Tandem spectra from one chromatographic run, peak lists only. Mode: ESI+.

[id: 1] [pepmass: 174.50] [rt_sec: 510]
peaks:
55.052 [36]
69.068 [32]
77.039 [50]
84.959 [61]
88.020 [66]
91.052 [36]
93.064 [39]
105.035 [36]
105.068 [72]
115.059 [36]
116.064 [39]
130.031 [49]
132.079 [57]
133.063 [32]
135.043 [70]
149.022 [100]
157.090 [93]
160.096 [33]
162.111 [72]
163.034 [51]
163.116 [37]
170.096 [75]
//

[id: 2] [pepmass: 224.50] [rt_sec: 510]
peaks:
91.055 [17]
105.000 [45]
117.068 [16]
121.029 [18]
141.001 [15]
147.115 [17]
149.023 [97]
158.025 [17]
159.065 [26]
161.063 [54]
165.053 [26]
177.054 [19]
177.128 [20]
181.092 [20]
203.077 [16]
205.159 [100]
211.143 [32]
212.160 [15]
215.118 [17]
217.109 [26]
219.180 [20]
220.179 [31]
//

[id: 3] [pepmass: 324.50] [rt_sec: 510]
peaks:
87.044 [8]
89.060 [50]
120.081 [100]
121.084 [8]
133.087 [45]
155.099 [7]
166.088 [10]
175.097 [6]
177.113 [26]
199.125 [7]
221.139 [9]
296.187 [48]
296.687 [12]
304.702 [9]
305.164 [6]
307.132 [8]
313.159 [41]
314.162 [7]
315.163 [7]
316.182 [34]
316.685 [6]
317.182 [6]
//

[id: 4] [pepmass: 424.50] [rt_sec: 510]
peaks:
89.058 [54]
133.085 [85]
185.116 [28]
207.032 [47]
221.084 [43]
263.144 [26]
295.099 [39]
341.015 [29]
385.151 [41]
389.150 [28]
403.190 [28]
405.762 [28]
409.186 [41]
411.218 [31]
411.720 [27]
413.237 [100]
415.256 [68]
416.253 [33]
418.192 [25]
419.141 [23]
420.231 [30]
422.173 [23]
//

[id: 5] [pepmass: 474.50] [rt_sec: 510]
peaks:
89.058 [45]
133.085 [83]
147.064 [41]
177.113 [32]
207.031 [34]
221.082 [38]
341.018 [80]
369.119 [33]
429.088 [56]
435.250 [66]
443.762 [41]
445.120 [89]
446.126 [32]
452.288 [51]
452.786 [31]
453.206 [43]
455.251 [43]
459.283 [95]
460.286 [36]
461.295 [100]
461.792 [62]
472.275 [32]
//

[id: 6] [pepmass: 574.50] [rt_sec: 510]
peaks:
89.058 [13]
133.086 [30]
177.112 [17]
221.139 [6]
265.165 [6]
489.234 [7]
543.307 [11]
547.333 [81]
548.340 [30]
549.338 [7]
560.331 [10]
561.316 [5]
562.347 [6]
564.360 [100]
565.258 [6]
565.365 [55]
566.367 [18]
569.317 [36]
570.323 [14]
571.334 [8]
572.364 [13]
572.866 [8]
//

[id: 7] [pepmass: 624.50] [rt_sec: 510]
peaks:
89.058 [13]
133.084 [40]
177.111 [30]
221.137 [12]
265.162 [7]
309.189 [7]
547.326 [6]
587.327 [21]
588.327 [6]
591.356 [99]
592.362 [54]
593.364 [12]
604.355 [27]
605.353 [11]
606.358 [6]
608.381 [100]
609.386 [70]
610.388 [30]
611.390 [8]
613.340 [66]
614.346 [20]
622.366 [9]
//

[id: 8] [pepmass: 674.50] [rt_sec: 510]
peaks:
133.085 [6]
175.106 [9]
177.112 [3]
289.148 [10]
389.129 [3]
418.192 [11]
489.231 [17]
490.231 [5]
561.175 [5]
602.310 [8]
650.392 [8]
653.335 [17]
654.338 [8]
655.279 [19]
655.779 [16]
656.281 [7]
666.272 [10]
666.770 [8]
669.307 [100]
670.313 [33]
671.311 [18]
672.306 [7]
//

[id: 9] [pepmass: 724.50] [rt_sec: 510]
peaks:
701.788 [3]
710.430 [4]
713.335 [100]
714.341 [39]
715.342 [20]
716.343 [7]
719.413 [4]
720.416 [5]
721.429 [3]
//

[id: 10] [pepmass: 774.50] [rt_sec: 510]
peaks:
751.449 [25]
752.458 [39]
752.965 [38]
753.465 [37]
757.369 [100]
757.724 [22]
758.384 [61]
759.376 [28]
760.459 [25]
760.806 [23]
760.957 [26]
761.470 [62]
761.809 [51]
762.144 [45]
762.465 [33]
765.461 [30]
766.477 [36]
766.808 [52]
767.142 [63]
767.473 [52]
767.813 [28]
771.477 [23]
//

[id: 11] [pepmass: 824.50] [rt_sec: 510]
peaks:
794.491 [43]
798.488 [44]
800.484 [49]
803.486 [57]
803.825 [93]
804.161 [92]
804.495 [100]
804.829 [42]
805.480 [56]
807.489 [50]
808.498 [100]
808.996 [69]
809.490 [62]
810.496 [60]
811.495 [72]
812.483 [59]
815.500 [46]
816.488 [79]
816.998 [53]
817.480 [45]
819.448 [76]
821.339 [46]
//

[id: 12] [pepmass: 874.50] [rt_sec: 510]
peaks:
843.527 [35]
849.527 [33]
850.027 [31]
850.527 [33]
853.501 [32]
854.500 [32]
855.514 [36]
857.037 [28]
860.503 [32]
861.324 [32]
861.489 [38]
862.500 [47]
863.451 [80]
864.033 [84]
864.420 [100]
864.537 [68]
865.032 [57]
865.421 [63]
869.502 [47]
870.517 [51]
872.026 [49]
872.534 [82]
//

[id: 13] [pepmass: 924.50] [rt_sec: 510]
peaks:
898.561 [26]
901.519 [24]
902.370 [42]
902.508 [30]
903.011 [32]
904.547 [33]
905.558 [39]
906.550 [27]
907.457 [79]
908.467 [38]
910.377 [25]
914.554 [24]
915.542 [29]
918.556 [23]
919.570 [58]
920.064 [45]
920.465 [32]
920.556 [49]
921.438 [100]
921.580 [30]
922.437 [41]
922.553 [26]
//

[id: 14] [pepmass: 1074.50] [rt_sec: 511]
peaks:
1050.478 [57]
1051.478 [100]
1052.477 [37]
1053.488 [16]
1054.618 [11]
1055.616 [5]
1056.638 [5]
1058.402 [18]
1059.409 [13]
1060.396 [6]
1060.599 [5]
1061.621 [5]
1068.605 [5]
1069.109 [5]
1069.592 [5]
1070.595 [8]
1071.040 [10]
1071.296 [11]
1071.544 [15]
1071.797 [5]
1072.046 [4]
1072.467 [24]
//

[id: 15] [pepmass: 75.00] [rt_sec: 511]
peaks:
53.002 [7]
54.034 [3]
58.067 [5]
59.052 [100]
60.047 [4]
61.032 [10]
65.038 [4]
69.044 [15]
70.065 [10]
72.049 [4]
//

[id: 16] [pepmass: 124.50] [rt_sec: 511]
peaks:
55.053 [7]
58.065 [41]
59.049 [33]
59.071 [13]
65.038 [10]
67.050 [8]
70.063 [5]
72.080 [5]
73.064 [9]
79.054 [7]
84.042 [7]
86.068 [12]
91.054 [11]
93.062 [10]
100.078 [7]
108.078 [6]
109.011 [8]
114.089 [5]
118.086 [100]
119.090 [13]
121.027 [19]
122.095 [8]
//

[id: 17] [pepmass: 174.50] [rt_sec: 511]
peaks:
73.064 [31]
84.959 [26]
86.004 [23]
88.019 [65]
93.064 [28]
105.067 [24]
107.048 [33]
109.100 [24]
117.066 [27]
130.031 [100]
130.069 [29]
133.063 [28]
135.043 [60]
135.099 [26]
137.099 [26]
149.023 [63]
160.096 [24]
162.113 [75]
163.038 [40]
163.123 [29]
166.091 [25]
170.099 [53]
//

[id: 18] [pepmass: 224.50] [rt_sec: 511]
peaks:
77.038 [17]
91.056 [20]
93.069 [21]
105.002 [40]
105.036 [18]
121.032 [17]
129.071 [25]
141.001 [17]
145.099 [22]
146.061 [21]
149.024 [100]
159.067 [30]
161.063 [51]
165.056 [26]
173.084 [19]
177.130 [19]
205.159 [79]
211.148 [30]
212.148 [20]
217.107 [28]
219.179 [29]
220.184 [57]
//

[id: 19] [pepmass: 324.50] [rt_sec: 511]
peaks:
87.044 [11]
89.060 [49]
120.080 [100]
121.083 [11]
133.085 [49]
155.071 [7]
166.085 [12]
177.113 [24]
197.109 [7]
199.123 [9]
221.140 [7]
243.142 [7]
296.183 [32]
296.686 [8]
304.693 [8]
305.157 [8]
307.118 [9]
313.154 [35]
314.156 [8]
315.153 [9]
316.178 [31]
316.681 [8]
//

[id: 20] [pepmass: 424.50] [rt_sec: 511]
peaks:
89.060 [43]
133.085 [58]
147.065 [21]
185.119 [35]
195.121 [21]
207.035 [30]
221.086 [35]
263.101 [25]
295.102 [38]
391.226 [34]
396.751 [25]
399.253 [24]
403.154 [27]
405.759 [60]
406.258 [33]
409.188 [40]
413.241 [100]
413.741 [24]
415.246 [56]
418.196 [26]
420.223 [21]
421.754 [26]
//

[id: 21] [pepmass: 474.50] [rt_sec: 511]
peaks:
89.060 [45]
133.086 [78]
147.067 [32]
177.111 [31]
221.086 [51]
295.101 [33]
341.019 [75]
369.122 [37]
429.087 [69]
435.253 [69]
445.123 [62]
446.120 [41]
452.289 [55]
453.211 [49]
455.254 [33]
459.170 [41]
459.284 [87]
460.290 [41]
461.298 [100]
461.794 [68]
465.198 [39]
472.279 [31]
//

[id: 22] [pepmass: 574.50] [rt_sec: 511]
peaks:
89.058 [15]
133.085 [30]
177.112 [18]
221.139 [8]
265.164 [6]
489.226 [8]
503.304 [5]
543.297 [9]
547.332 [77]
548.336 [27]
549.334 [6]
560.331 [12]
561.326 [6]
563.351 [5]
564.357 [100]
565.360 [48]
566.363 [18]
569.315 [35]
570.319 [13]
571.350 [9]
572.361 [12]
572.863 [10]
//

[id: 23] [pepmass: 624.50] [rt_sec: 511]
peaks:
89.058 [13]
133.084 [38]
177.111 [29]
221.137 [11]
265.164 [7]
309.188 [6]
547.328 [6]
587.325 [20]
588.327 [6]
591.354 [98]
592.361 [47]
593.361 [11]
604.355 [26]
605.355 [12]
608.381 [100]
609.387 [68]
610.389 [28]
611.389 [7]
613.339 [65]
614.344 [20]
615.341 [7]
622.363 [9]
//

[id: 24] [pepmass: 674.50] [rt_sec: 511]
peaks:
133.085 [10]
175.105 [7]
177.111 [7]
289.149 [10]
418.192 [11]
489.229 [19]
490.232 [5]
561.175 [5]
602.310 [8]
650.390 [8]
653.336 [16]
654.340 [7]
655.278 [25]
655.778 [16]
656.284 [9]
666.273 [11]
666.770 [9]
667.267 [4]
669.307 [100]
670.311 [30]
671.312 [16]
672.309 [6]
//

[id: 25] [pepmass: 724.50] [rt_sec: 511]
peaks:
713.337 [100]
714.343 [39]
715.340 [20]
716.344 [5]
//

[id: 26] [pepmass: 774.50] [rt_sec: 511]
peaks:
738.973 [23]
739.461 [25]
751.440 [40]
752.453 [42]
752.961 [36]
753.465 [36]
753.959 [24]
757.364 [100]
758.051 [29]
758.367 [67]
761.131 [24]
761.469 [56]
761.804 [50]
762.139 [46]
762.460 [47]
766.477 [35]
766.800 [69]
767.136 [56]
767.471 [47]
767.806 [29]
768.465 [24]
768.812 [26]
//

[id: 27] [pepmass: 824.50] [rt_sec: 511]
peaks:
794.487 [41]
798.490 [47]
803.486 [41]
803.824 [77]
804.163 [90]
804.492 [97]
804.824 [42]
806.477 [47]
807.486 [57]
808.497 [100]
808.824 [43]
808.991 [62]
809.492 [66]
810.495 [72]
811.478 [57]
812.476 [47]
813.474 [46]
816.489 [71]
816.998 [44]
817.480 [50]
819.477 [46]
821.486 [40]
//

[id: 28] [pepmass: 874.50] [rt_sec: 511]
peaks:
850.517 [16]
853.487 [15]
854.492 [22]
855.512 [19]
857.454 [12]
860.498 [14]
861.326 [14]
862.010 [11]
862.498 [18]
863.434 [25]
864.035 [25]
864.409 [100]
864.525 [16]
865.032 [14]
865.421 [53]
866.414 [24]
869.507 [13]
870.512 [16]
871.521 [14]
872.031 [17]
872.534 [28]
872.867 [16]
//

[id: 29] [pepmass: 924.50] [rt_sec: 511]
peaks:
902.367 [100]
902.493 [27]
903.007 [20]
903.372 [51]
904.364 [32]
905.535 [30]
906.543 [20]
907.455 [76]
908.459 [35]
909.517 [25]
910.486 [23]
911.515 [20]
914.897 [19]
915.549 [28]
919.567 [44]
920.065 [35]
920.461 [27]
920.559 [33]
921.450 [63]
921.551 [24]
922.431 [30]
922.561 [19]
//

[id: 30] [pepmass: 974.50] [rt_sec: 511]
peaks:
950.559 [37]
951.050 [26]
951.526 [100]
953.558 [32]
954.076 [31]
954.571 [24]
955.564 [26]
957.533 [85]
958.028 [42]
958.529 [73]
959.041 [40]
959.391 [46]
959.552 [79]
960.542 [64]
961.578 [49]
962.523 [26]
963.562 [32]
964.537 [47]
965.539 [37]
966.534 [46]
967.534 [27]
972.547 [34]
//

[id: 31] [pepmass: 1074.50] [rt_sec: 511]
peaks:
1039.131 [5]
1050.475 [51]
1051.475 [100]
1052.479 [36]
1053.481 [12]
1054.624 [11]
1055.620 [7]
1056.626 [5]
1058.404 [19]
1059.404 [13]
1060.392 [6]
1060.604 [5]
1068.595 [6]
1069.095 [5]
1069.598 [7]
1070.111 [6]
1070.601 [8]
1071.034 [9]
1071.291 [11]
1071.541 [12]
1071.793 [8]
1072.453 [18]
//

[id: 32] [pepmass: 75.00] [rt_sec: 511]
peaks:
53.002 [15]
53.036 [5]
55.054 [14]
56.050 [4]
58.064 [5]
59.053 [100]
60.049 [13]
61.035 [15]
63.023 [5]
69.045 [22]
72.081 [10]
//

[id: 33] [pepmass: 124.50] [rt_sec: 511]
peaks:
53.039 [7]
55.055 [8]
58.065 [61]
59.050 [36]
59.073 [20]
65.038 [18]
70.067 [8]
72.081 [8]
73.065 [18]
77.040 [12]
79.055 [13]
84.042 [8]
91.054 [15]
93.058 [14]
100.077 [10]
103.056 [7]
107.080 [8]
109.014 [7]
118.087 [100]
119.092 [13]
121.031 [20]
122.095 [7]
//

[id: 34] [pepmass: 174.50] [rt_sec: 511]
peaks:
84.083 [16]
86.005 [21]
88.022 [63]
91.055 [16]
93.063 [18]
99.046 [16]
116.058 [20]
117.058 [17]
120.081 [15]
130.033 [100]
133.066 [17]
135.045 [30]
135.108 [16]
149.024 [39]
151.115 [25]
157.091 [18]
159.065 [15]
161.106 [16]
162.115 [40]
163.041 [18]
170.096 [24]
171.115 [19]
//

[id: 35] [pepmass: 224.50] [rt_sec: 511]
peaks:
77.037 [17]
91.053 [19]
93.068 [16]
105.000 [26]
119.086 [15]
129.068 [14]
130.074 [18]
133.093 [19]
141.000 [17]
146.066 [15]
149.023 [84]
159.067 [30]
161.064 [33]
165.056 [33]
173.085 [15]
177.057 [25]
204.108 [15]
205.159 [100]
211.145 [28]
213.122 [15]
219.174 [17]
220.182 [37]
//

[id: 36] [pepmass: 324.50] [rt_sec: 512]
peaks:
69.033 [8]
87.043 [12]
89.060 [46]
120.081 [100]
121.084 [10]
131.071 [8]
133.086 [58]
155.070 [8]
166.087 [15]
175.097 [8]
177.112 [28]
219.125 [9]
221.140 [8]
241.140 [8]
261.134 [7]
296.183 [32]
307.128 [10]
313.153 [43]
314.162 [9]
315.145 [11]
316.179 [34]
316.682 [13]
//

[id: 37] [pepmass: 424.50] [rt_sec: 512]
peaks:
89.060 [53]
133.087 [100]
175.102 [33]
177.109 [30]
207.036 [46]
221.087 [40]
221.131 [27]
235.113 [34]
295.111 [38]
397.255 [45]
399.219 [37]
400.258 [29]
406.265 [45]
407.170 [34]
409.189 [73]
413.240 [78]
414.249 [39]
415.256 [76]
417.162 [29]
418.197 [30]
420.223 [30]
421.758 [31]
//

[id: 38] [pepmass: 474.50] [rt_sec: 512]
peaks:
89.060 [45]
133.086 [64]
147.065 [34]
177.113 [37]
221.082 [28]
341.018 [69]
369.116 [29]
429.092 [39]
435.256 [65]
443.770 [37]
444.270 [31]
445.122 [62]
446.126 [31]
452.290 [51]
452.789 [28]
453.213 [43]
454.224 [36]
455.252 [41]
459.281 [85]
461.295 [100]
461.803 [33]
467.224 [27]
//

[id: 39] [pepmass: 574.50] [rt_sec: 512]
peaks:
89.060 [13]
133.085 [27]
177.111 [16]
221.138 [5]
265.162 [4]
503.303 [4]
543.297 [10]
547.331 [71]
548.333 [22]
549.335 [6]
560.321 [12]
561.313 [5]
562.337 [6]
564.355 [100]
565.359 [49]
566.360 [17]
567.361 [4]
569.312 [24]
570.322 [11]
571.350 [8]
572.358 [14]
572.859 [11]
//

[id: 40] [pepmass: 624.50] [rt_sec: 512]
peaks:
89.058 [13]
133.084 [39]
134.087 [6]
177.111 [31]
221.137 [10]
265.164 [7]
309.190 [8]
547.330 [6]
587.327 [19]
588.329 [7]
591.356 [100]
592.361 [49]
593.364 [13]
604.352 [26]
605.356 [11]
608.381 [99]
609.386 [69]
610.390 [30]
611.388 [7]
613.341 [44]
614.344 [14]
622.365 [9]
//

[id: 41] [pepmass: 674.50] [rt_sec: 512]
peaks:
89.059 [6]
133.085 [15]
155.069 [7]
175.105 [8]
177.112 [9]
289.151 [11]
418.192 [10]
489.231 [17]
490.232 [6]
602.313 [8]
646.274 [6]
650.396 [7]
653.338 [15]
654.336 [6]
655.282 [24]
655.781 [17]
656.285 [9]
666.276 [12]
666.775 [8]
669.309 [100]
670.313 [30]
671.316 [14]
//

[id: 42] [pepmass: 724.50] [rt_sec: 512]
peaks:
713.334 [100]
714.340 [36]
715.336 [19]
716.338 [5]
//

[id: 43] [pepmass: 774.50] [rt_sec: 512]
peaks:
751.438 [32]
752.453 [32]
752.958 [30]
753.448 [37]
757.361 [100]
758.050 [25]
758.372 [48]
759.360 [31]
760.792 [23]
761.467 [52]
761.800 [48]
762.140 [38]
762.454 [35]
763.434 [25]
766.130 [21]
766.463 [33]
766.799 [52]
767.137 [52]
767.476 [44]
768.461 [22]
769.453 [24]
771.472 [22]
//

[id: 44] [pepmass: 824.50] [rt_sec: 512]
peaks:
798.485 [54]
798.825 [41]
803.482 [37]
803.822 [83]
804.160 [82]
804.489 [100]
805.471 [40]
806.481 [40]
807.479 [55]
808.492 [74]
808.824 [47]
808.998 [51]
809.489 [55]
810.497 [46]
811.484 [62]
815.479 [36]
816.488 [72]
816.991 [44]
817.474 [73]
818.475 [40]
820.463 [35]
821.328 [45]
//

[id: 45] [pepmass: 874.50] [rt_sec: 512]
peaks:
850.518 [8]
853.495 [7]
854.507 [8]
855.494 [10]
856.489 [7]
857.232 [7]
861.317 [6]
862.506 [10]
863.447 [21]
864.029 [14]
864.413 [100]
865.031 [10]
865.415 [49]
866.422 [20]
868.487 [8]
869.497 [10]
870.507 [8]
871.525 [9]
872.035 [8]
872.530 [15]
872.876 [8]
874.496 [7]
//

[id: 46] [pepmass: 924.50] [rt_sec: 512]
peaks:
901.990 [17]
902.371 [100]
903.003 [16]
903.372 [54]
903.531 [18]
904.366 [22]
904.533 [20]
905.541 [27]
906.554 [18]
907.454 [58]
908.457 [29]
909.493 [20]
914.533 [17]
915.557 [25]
919.566 [43]
920.065 [30]
920.453 [17]
920.567 [26]
921.445 [48]
921.565 [19]
922.437 [25]
922.562 [19]
//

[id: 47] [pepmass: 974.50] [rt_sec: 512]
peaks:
950.547 [32]
951.035 [30]
951.503 [67]
953.501 [25]
953.569 [28]
954.577 [30]
957.536 [70]
958.037 [40]
958.536 [69]
959.038 [42]
959.391 [34]
959.533 [100]
960.550 [80]
961.573 [48]
962.557 [30]
964.536 [27]
966.040 [47]
966.340 [26]
966.550 [40]
967.040 [26]
971.564 [31]
972.556 [36]
//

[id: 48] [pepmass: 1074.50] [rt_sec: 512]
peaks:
1050.478 [57]
1051.482 [100]
1052.485 [35]
1053.500 [13]
1054.631 [13]
1055.627 [14]
1057.613 [6]
1058.414 [20]
1059.406 [17]
1060.397 [8]
1060.616 [5]
1067.598 [5]
1068.611 [6]
1069.097 [6]
1069.616 [9]
1070.604 [13]
1071.045 [10]
1071.297 [16]
1071.555 [19]
1071.795 [9]
1072.048 [8]
1072.464 [22]
//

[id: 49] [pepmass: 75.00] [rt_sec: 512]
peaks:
53.001 [11]
53.040 [3]
55.054 [5]
56.051 [4]
59.049 [100]
59.075 [3]
60.048 [5]
60.079 [5]
61.029 [14]
65.025 [3]
69.045 [17]
//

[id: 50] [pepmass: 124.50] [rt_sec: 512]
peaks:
55.055 [7]
58.027 [12]
58.065 [53]
59.049 [24]
59.073 [19]
65.039 [12]
70.065 [7]
72.081 [9]
73.065 [13]
79.051 [7]
80.053 [8]
86.088 [6]
91.056 [12]
93.069 [11]
107.074 [9]
108.076 [6]
114.094 [8]
115.062 [7]
118.087 [100]
120.085 [8]
121.031 [15]
121.067 [6]
//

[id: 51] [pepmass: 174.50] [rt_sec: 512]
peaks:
55.054 [14]
70.063 [12]
77.039 [15]
84.960 [13]
86.006 [26]
88.021 [67]
119.066 [11]
120.083 [11]
130.032 [100]
133.066 [16]
135.044 [38]
137.097 [12]
143.085 [13]
149.023 [41]
150.030 [12]
156.087 [12]
157.091 [23]
161.098 [16]
162.111 [28]
163.041 [24]
170.095 [14]
172.114 [16]
//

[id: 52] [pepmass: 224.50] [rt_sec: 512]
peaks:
77.037 [17]
91.053 [21]
93.070 [19]
104.998 [22]
121.030 [16]
129.068 [18]
140.998 [14]
149.022 [100]
159.066 [34]
160.068 [15]
161.062 [30]
165.053 [20]
177.124 [16]
195.090 [18]
203.143 [15]
205.157 [74]
209.095 [14]
209.139 [18]
211.144 [20]
217.107 [18]
220.181 [19]
221.109 [16]
//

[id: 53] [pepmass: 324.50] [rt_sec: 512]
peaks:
69.034 [7]
87.045 [14]
89.060 [55]
99.045 [8]
120.081 [100]
121.083 [13]
133.086 [60]
166.088 [11]
175.098 [7]
177.113 [25]
219.125 [9]
221.141 [7]
285.162 [8]
296.186 [34]
296.691 [8]
303.169 [8]
305.160 [10]
307.134 [13]
313.156 [34]
314.162 [12]
316.183 [28]
316.683 [8]
//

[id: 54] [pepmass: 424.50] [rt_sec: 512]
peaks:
89.059 [85]
133.085 [100]
177.109 [31]
195.119 [31]
207.033 [38]
221.087 [56]
235.113 [44]
295.104 [31]
388.257 [35]
399.258 [32]
405.172 [33]
405.762 [52]
406.265 [44]
409.190 [49]
411.718 [32]
413.234 [85]
414.239 [49]
415.255 [95]
418.188 [33]
421.231 [38]
421.750 [57]
422.252 [32]
//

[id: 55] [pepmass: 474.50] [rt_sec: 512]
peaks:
89.058 [48]
133.084 [83]
147.063 [33]
177.108 [44]
221.082 [49]
327.199 [33]
341.017 [87]
369.115 [38]
429.089 [66]
435.250 [100]
443.763 [42]
444.270 [38]
445.120 [99]
452.284 [54]
453.213 [37]
455.243 [37]
459.281 [48]
460.279 [43]
461.295 [78]
461.792 [37]
467.228 [35]
472.273 [34]
//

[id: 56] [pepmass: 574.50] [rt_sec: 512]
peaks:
89.058 [11]
133.084 [25]
177.111 [16]
221.137 [6]
489.228 [6]
543.298 [10]
547.332 [68]
548.334 [21]
560.323 [12]
561.321 [6]
562.345 [7]
562.686 [6]
563.351 [5]
564.356 [100]
565.359 [43]
566.361 [14]
567.357 [6]
569.313 [31]
570.322 [11]
571.351 [8]
572.358 [18]
572.865 [9]
//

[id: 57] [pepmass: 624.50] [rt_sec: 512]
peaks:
89.058 [13]
133.084 [37]
177.110 [28]
221.137 [10]
265.163 [6]
309.190 [5]
547.331 [6]
587.323 [18]
588.325 [5]
591.356 [92]
592.361 [40]
593.364 [11]
604.352 [21]
605.354 [8]
608.381 [100]
609.387 [67]
610.388 [26]
611.387 [6]
613.337 [52]
614.341 [15]
615.335 [6]
622.365 [7]
//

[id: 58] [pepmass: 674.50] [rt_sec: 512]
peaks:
89.059 [6]
133.086 [18]
155.071 [7]
175.106 [9]
177.112 [11]
289.152 [12]
418.194 [11]
489.231 [17]
561.179 [5]
602.315 [8]
631.349 [6]
650.393 [9]
653.338 [18]
654.337 [7]
655.285 [24]
655.782 [19]
656.282 [8]
666.274 [14]
666.774 [9]
669.312 [100]
670.314 [33]
671.312 [16]
//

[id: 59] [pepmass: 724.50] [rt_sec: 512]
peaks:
713.333 [100]
714.339 [42]
715.337 [23]
716.341 [6]
//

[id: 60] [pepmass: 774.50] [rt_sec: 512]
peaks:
751.451 [25]
752.458 [37]
752.964 [30]
753.461 [31]
757.362 [100]
758.054 [25]
758.382 [61]
759.397 [25]
760.801 [25]
760.967 [23]
761.469 [55]
761.808 [65]
762.140 [40]
762.459 [38]
766.470 [42]
766.806 [56]
767.140 [66]
767.475 [56]
767.812 [27]
768.829 [22]
770.442 [23]
771.470 [24]
//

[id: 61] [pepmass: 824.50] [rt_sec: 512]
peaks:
794.491 [42]
798.485 [53]
798.824 [41]
799.165 [44]
803.489 [48]
803.823 [79]
804.157 [100]
804.492 [90]
805.157 [39]
806.478 [40]
807.472 [44]
807.979 [35]
808.490 [71]
808.989 [53]
809.488 [52]
810.489 [57]
811.488 [51]
812.467 [38]
816.485 [55]
816.994 [45]
817.476 [48]
819.444 [50]
//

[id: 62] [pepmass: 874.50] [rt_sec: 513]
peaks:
840.852 [9]
843.530 [9]
850.517 [10]
854.499 [10]
855.515 [9]
856.514 [8]
861.324 [10]
862.494 [10]
863.009 [8]
863.446 [12]
863.519 [9]
864.028 [13]
864.412 [100]
864.535 [9]
865.026 [8]
865.418 [54]
866.410 [16]
869.509 [10]
870.518 [9]
871.540 [8]
872.030 [8]
872.536 [17]
//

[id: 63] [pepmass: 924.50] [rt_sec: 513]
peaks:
902.371 [100]
903.371 [46]
903.521 [16]
904.365 [27]
904.559 [14]
905.554 [16]
906.550 [13]
907.453 [52]
908.456 [30]
909.500 [26]
914.558 [14]
914.895 [15]
915.552 [16]
917.535 [13]
918.539 [17]
919.561 [23]
920.070 [18]
920.463 [14]
920.558 [15]
921.449 [36]
921.568 [14]
922.440 [16]
//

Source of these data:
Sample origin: Homo sapiens
MS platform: TripleTOF 5600+
Clinical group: NASH without carcinoma
Method: SWATH positive mode
Material: serum
Project: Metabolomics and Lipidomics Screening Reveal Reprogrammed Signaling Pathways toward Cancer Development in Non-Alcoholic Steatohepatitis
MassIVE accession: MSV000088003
